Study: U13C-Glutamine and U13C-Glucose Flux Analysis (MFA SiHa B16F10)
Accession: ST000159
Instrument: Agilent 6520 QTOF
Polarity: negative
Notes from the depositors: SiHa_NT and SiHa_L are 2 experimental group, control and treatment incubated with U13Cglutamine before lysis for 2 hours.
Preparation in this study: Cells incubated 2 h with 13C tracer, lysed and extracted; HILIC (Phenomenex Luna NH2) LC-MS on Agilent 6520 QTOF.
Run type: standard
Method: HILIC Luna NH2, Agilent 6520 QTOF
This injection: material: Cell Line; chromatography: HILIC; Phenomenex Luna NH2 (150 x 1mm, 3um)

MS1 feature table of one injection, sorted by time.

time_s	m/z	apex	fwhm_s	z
1607	474.280	1.6e3	16	-
1607	626.333	1.4e3	10	-
1607	490.276	1.2e3	19	-
1607	508.814	1.2e3	7	-
1607	404.217	1.2e3	11	-
1607	505.289	1.2e3	15	-
1607	644.339	1.1e3	5	-
1607	401.078	1.0e3	7	-
1607	675.379	1.0e3	11	-
1608	277.125	1.6e3	11	-
1608	433.269	1.4e3	7	-
1608	466.278	1.2e3	5	-
1608	731.377	1.1e3	5	-
1608	660.355	1.0e3	12	-
1609	982.993	2.4e3	11	-
1609	806.990	2.0e3	7	-
1609	446.254	1.6e3	13	-
1609	477.279	1.2e3	6	-
1609	583.304	1.1e3	8	-
1609	494.267	1.1e3	15	-
1609	642.336	1.0e3	7	-
1609	639.343	1.0e3	10	-
1610	637.357	1.6e3	15	-
1610	459.294	1.4e3	6	-
1610	409.206	1.4e3	17	-
1610	320.168	1.2e3	30	-
1610	624.347	1.1e3	10	-
1610	194.937	1.1e3	10	-
1610	566.313	1.0e3	17	-
1610	690.367	1.0e3	14	-
1610	711.375	1.0e3	10	-
1610	634.352	1.0e3	8	-
1610	235.115	9.7e2	12	-
1611	607.374	1.9e3	11	-
1611	633.365	1.4e3	10	-
1611	606.336	1.2e3	10	-
1611	698.358	1.1e3	8	-
1611	593.322	1.1e3	9	-
1611	534.304	1.0e3	8	-
1611	743.383	9.7e2	11	-
1612	590.351	1.8e3	19	-
1612	499.304	1.2e3	12	-
1612	547.306	1.2e3	12	-
1612	616.326	1.1e3	22	-
1612	654.349	1.1e3	10	-
1612	405.220	1.0e3	14	-
1612	510.281	9.8e2	12	-
1613	258.935	2.4e3	10	-
1613	390.975	2.1e3	8	-
1613	431.238	2.0e3	25	-
1613	592.341	1.5e3	12	-
1613	621.357	1.3e3	7	-
1613	689.367	1.2e3	20	-
1613	458.175	1.1e3	4	-
1613	549.304	1.1e3	10	-
1613	544.291	1.1e3	6	-
1613	265.015	1.1e3	7	-
1613	353.152	1.0e3	7	-
1613	571.290	1.0e3	6	-
1613	528.271	1.0e3	7	-
1613	748.379	9.9e2	26	-
1614	137.947	2.3e3	12	-
1614	683.372	2.0e3	29	-
1614	431.845	1.9e3	15	-
1614	268.167	1.7e3	12	-
1614	338.908	1.6e3	10	-
1614	640.347	1.5e3	14	-
1614	502.301	1.5e3	24	-
1614	494.148	1.5e3	25	-
1614	649.375	1.5e3	22	-
1614	667.376	1.5e3	20	-
1614	606.349	1.4e3	20	-
1614	609.343	1.4e3	16	-
1614	703.375	1.2e3	8	-
1614	601.326	1.2e3	30	-
1614	465.275	1.2e3	11	-
1614	397.876	1.2e3	10	-
1614	625.360	1.2e3	4	-
1614	458.282	1.2e3	11	-
1614	543.315	1.0e3	8	-
1614	518.307	1.0e3	20	-
1614	551.777	9.9e2	10	-
1615	138.945	1.8e3	12	-
1615	463.274	1.7e3	5	-
1615	413.837	1.6e3	17	-
1615	496.146	1.5e3	19	-
1615	729.386	1.4e3	7	1
1615	466.291	1.4e3	7	-
1615	295.900	1.3e3	11	-
1615	698.365	1.3e3	29	-
1615	674.369	1.3e3	5	-
1615	691.376	1.3e3	11	-
1615	653.361	1.3e3	25	-
1615	539.310	1.2e3	6	-
1615	533.319	1.2e3	8	-
1615	742.400	1.2e3	25	-
1615	559.315	1.2e3	9	-
1615	527.292	1.2e3	5	-
1615	634.369	1.1e3	11	-
1615	646.348	1.1e3	22	-
